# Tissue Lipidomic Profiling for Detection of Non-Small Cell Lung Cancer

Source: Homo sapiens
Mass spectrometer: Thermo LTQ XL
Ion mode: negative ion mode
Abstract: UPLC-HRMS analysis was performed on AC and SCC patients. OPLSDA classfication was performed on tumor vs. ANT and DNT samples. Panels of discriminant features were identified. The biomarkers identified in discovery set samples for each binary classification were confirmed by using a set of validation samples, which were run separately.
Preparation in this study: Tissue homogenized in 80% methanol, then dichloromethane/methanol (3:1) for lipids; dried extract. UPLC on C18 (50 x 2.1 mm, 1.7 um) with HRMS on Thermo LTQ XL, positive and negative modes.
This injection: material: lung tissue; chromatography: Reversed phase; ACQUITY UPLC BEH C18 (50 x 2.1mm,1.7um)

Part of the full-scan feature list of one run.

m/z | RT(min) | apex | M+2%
764.5223 | 3.76 | 1.9e5 | -
753.4549 | 3.76 | 1.5e5 | -
500.4312 | 3.76 | 6.5e4 | -
299.9184 | 3.76 | 6.2e4 | -
407.1679 | 3.76 | 5.3e4 | -
522.3919 | 3.76 | 4.4e4 | -
118.0395 | 3.76 | 4.3e4 | -
791.5394 | 3.76 | 2.7e4 | -
1149.6892 | 3.78 | 1.7e5 | 22
109.0391 | 3.78 | 6.4e4 | -
109.0027 | 3.78 | 4.9e4 | -
568.4181 | 3.78 | 4.4e4 | -
780.5571 | 3.78 | 4.3e4 | -
155.0700 | 3.78 | 2.6e4 | -
854.4962 | 3.80 | 1.6e5 | -
820.5685 | 3.80 | 1.3e5 | -
436.3787 | 3.80 | 3.8e4 | -
224.8025 | 3.82 | 9.8e4 | -
805.5001 | 3.82 | 6.8e4 | -
873.1590 | 3.82 | 6.7e4 | 67
166.0392 | 3.82 | 5.5e4 | -
754.4614 | 3.82 | 5.5e4 | -
793.1668 | 3.82 | 4.9e4 | -
795.1648 | 3.82 | 4.3e4 | -
806.5320 | 3.82 | 3.8e4 | -
811.4730 | 3.82 | 3.8e4 | -
750.4815 | 3.82 | 3.7e4 | -
733.5193 | 3.82 | 3.5e4 | -
223.0274 | 3.84 | 4.7e5 | -
149.0081 | 3.84 | 1.5e5 | -
313.0778 | 3.84 | 1.3e5 | -
240.0577 | 3.84 | 9.6e4 | -
861.4877 | 3.84 | 7.7e4 | -
241.0555 | 3.84 | 7.2e4 | -
225.0242 | 3.84 | 6.8e4 | -
387.0966 | 3.84 | 5.6e4 | -
224.0267 | 3.84 | 5.5e4 | -
604.4603 | 3.84 | 4.0e4 | -
167.0355 | 3.84 | 3.9e4 | -
173.1169 | 3.84 | 3.8e4 | -
120.0187 | 3.84 | 3.8e4 | -
155.0347 | 3.84 | 3.6e4 | -
929.4763 | 3.84 | 3.1e4 | -
767.5400 | 3.84 | 3.0e4 | -
297.0464 | 3.84 | 2.8e4 | -
174.8275 | 3.86 | 6.5e4 | -
555.4406 | 3.86 | 5.3e4 | -
493.3712 | 3.86 | 3.9e4 | -
136.0501 | 3.86 | 3.7e4 | -
468.1349 | 3.86 | 3.6e4 | -
164.0339 | 3.86 | 2.7e4 | -
133.9980 | 3.88 | 5.5e5 | -
134.8931 | 3.88 | 1.6e5 | -
776.4969 | 3.88 | 1.5e5 | -
829.4867 | 3.88 | 7.2e4 | -
136.8901 | 3.88 | 6.7e4 | -
178.8575 | 3.88 | 5.8e4 | -
209.8487 | 3.88 | 5.6e4 | -
801.5468 | 3.88 | 4.7e4 | -
210.8475 | 3.88 | 4.0e4 | -
179.0448 | 3.88 | 3.9e4 | -
808.4910 | 3.88 | 3.6e4 | -
159.0015 | 3.88 | 3.3e4 | -
125.8986 | 3.88 | 3.0e4 | -
783.5352 | 3.88 | 2.8e4 | -
424.3294 | 3.88 | 2.8e4 | -
705.5178 | 3.90 | 3.5e5 | -
655.4206 | 3.90 | 1.3e5 | -
238.8908 | 3.90 | 7.9e4 | -
223.0098 | 3.90 | 6.6e4 | -
144.0552 | 3.90 | 5.9e4 | -
218.0098 | 3.90 | 3.4e4 | -
893.4272 | 3.90 | 3.0e4 | -
226.0359 | 3.90 | 2.7e4 | -
862.5802 | 3.92 | 2.0e5 | -
621.4361 | 3.92 | 1.7e5 | -
869.4270 | 3.92 | 1.6e5 | -
947.3811 | 3.92 | 1.1e5 | -
945.3815 | 3.92 | 9.1e4 | -
180.8581 | 3.92 | 7.1e4 | -
941.3826 | 3.92 | 5.8e4 | -
223.1329 | 3.92 | 3.8e4 | -
839.4970 | 3.92 | 3.8e4 | -
122.0313 | 3.92 | 3.6e4 | -
206.8496 | 3.92 | 3.5e4 | -
906.4794 | 3.92 | 3.3e4 | -
481.3313 | 3.92 | 3.1e4 | -
299.2584 | 3.92 | 3.0e4 | -
919.5502 | 3.92 | 2.6e4 | -
837.4886 | 3.94 | 2.5e5 | -
423.3261 | 3.94 | 7.9e4 | -
708.4810 | 3.94 | 5.3e4 | -
779.4707 | 3.94 | 4.5e4 | -
944.3827 | 3.95 | 8.2e4 | -
839.4626 | 3.95 | 6.0e4 | -
847.5879 | 3.95 | 5.7e4 | -
827.5626 | 3.95 | 4.9e4 | -
667.0609 | 3.95 | 4.6e4 | -
792.5417 | 3.95 | 3.4e4 | -
899.4586 | 3.95 | 3.3e4 | -
120.0551 | 3.95 | 2.7e4 | -
145.9981 | 3.97 | 5.4e5 | -
872.5427 | 3.97 | 2.1e5 | -
769.4283 | 3.97 | 1.0e5 | -
870.4291 | 3.97 | 8.3e4 | -
665.4388 | 3.97 | 7.8e4 | -
234.0147 | 3.97 | 6.3e4 | -
148.0502 | 3.97 | 4.9e4 | -
867.4739 | 3.97 | 4.0e4 | -
168.0037 | 3.97 | 3.3e4 | -
183.0650 | 3.97 | 3.2e4 | -
279.2321 | 3.97 | 3.0e4 | -
192.6276 | 3.97 | 2.7e4 | -
100.6146 | 3.97 | 2.7e4 | -
502.3354 | 3.97 | 2.7e4 | -
805.4851 | 3.99 | 1.2e5 | -
678.4702 | 3.99 | 1.0e5 | -
146.0233 | 3.99 | 8.7e4 | -
192.3769 | 3.99 | 5.5e4 | -
789.1430 | 3.99 | 5.5e4 | -
212.8483 | 3.99 | 5.1e4 | -
854.5900 | 3.99 | 4.9e4 | -
204.9879 | 3.99 | 4.6e4 | -
127.9973 | 3.99 | 4.3e4 | -
864.5871 | 3.99 | 4.2e4 | -
230.0310 | 3.99 | 3.4e4 | -
586.4593 | 3.99 | 3.0e4 | -
121.0027 | 4.01 | 3.6e5 | -
931.5321 | 4.01 | 1.1e5 | -
226.8003 | 4.01 | 7.1e4 | -
948.3847 | 4.01 | 4.4e4 | -
889.4526 | 4.01 | 3.9e4 | -
197.0092 | 4.01 | 3.0e4 | -
144.9902 | 4.01 | 2.6e4 | -
145.9981 | 4.03 | 5.5e5 | -
763.5595 | 4.03 | 5.3e5 | 13
869.5323 | 4.03 | 5.2e5 | -
652.4550 | 4.03 | 3.6e5 | 10
830.4952 | 4.03 | 1.5e5 | -
731.5331 | 4.03 | 1.3e5 | -
838.4914 | 4.03 | 1.1e5 | -
249.1310 | 4.03 | 1.1e5 | -
886.5812 | 4.03 | 7.1e4 | -
871.5883 | 4.03 | 6.1e4 | -
770.4315 | 4.03 | 5.4e4 | -
874.5228 | 4.03 | 4.1e4 | -
231.0149 | 4.03 | 4.0e4 | -
888.5923 | 4.03 | 4.0e4 | -
179.8589 | 4.03 | 3.5e4 | -
179.0197 | 4.03 | 3.4e4 | -
887.9505 | 4.03 | 3.4e4 | -
403.2635 | 4.03 | 3.4e4 | -
624.4594 | 4.03 | 3.1e4 | -
288.9342 | 4.03 | 2.7e4 | -
731.4863 | 4.05 | 8.6e4 | -
177.8586 | 4.05 | 6.8e4 | -
828.5732 | 4.05 | 4.2e4 | -
922.5597 | 4.05 | 3.8e4 | -
425.0797 | 4.05 | 2.9e4 | -
735.5281 | 4.07 | 1.1e5 | -
887.6486 | 4.07 | 4.5e4 | -
813.5248 | 4.07 | 4.0e4 | -
176.8576 | 4.07 | 3.7e4 | -
172.0503 | 4.07 | 3.3e4 | -
121.0279 | 4.09 | 3.0e5 | -
756.5170 | 4.09 | 1.3e5 | -
846.5833 | 4.09 | 1.0e5 | -
618.4765 | 4.09 | 8.7e4 | -
870.5844 | 4.09 | 7.4e4 | -
708.4590 | 4.09 | 6.7e4 | -
732.5373 | 4.09 | 5.8e4 | -
804.5386 | 4.09 | 5.4e4 | -
218.0097 | 4.09 | 3.3e4 | -
183.1013 | 4.09 | 3.2e4 | -
135.0297 | 4.11 | 2.9e5 | -
691.4546 | 4.11 | 2.5e5 | -
125.0228 | 4.11 | 5.0e4 | -
758.5327 | 4.11 | 4.9e4 | -
160.0502 | 4.11 | 4.8e4 | -
126.0010 | 4.11 | 4.0e4 | -
184.0251 | 4.11 | 3.7e4 | -
156.0553 | 4.11 | 3.4e4 | -
228.1595 | 4.11 | 3.4e4 | -
199.0964 | 4.11 | 3.3e4 | -
903.4613 | 4.13 | 1.8e5 | -
558.4596 | 4.13 | 1.3e5 | -
784.4888 | 4.13 | 1.0e5 | -
736.5319 | 4.13 | 4.1e4 | -
204.9991 | 4.13 | 4.1e4 | -
172.0965 | 4.13 | 3.4e4 | -
366.9394 | 4.13 | 3.3e4 | -
153.8671 | 4.13 | 3.0e4 | -
801.5400 | 4.13 | 2.9e4 | -
132.8663 | 4.15 | 2.4e5 | -
781.4981 | 4.15 | 6.3e4 | -
574.4504 | 4.15 | 5.6e4 | -
197.8068 | 4.15 | 5.2e4 | -
872.5093 | 4.15 | 4.2e4 | -
295.2271 | 4.15 | 4.1e4 | -
170.0448 | 4.15 | 2.6e4 | -
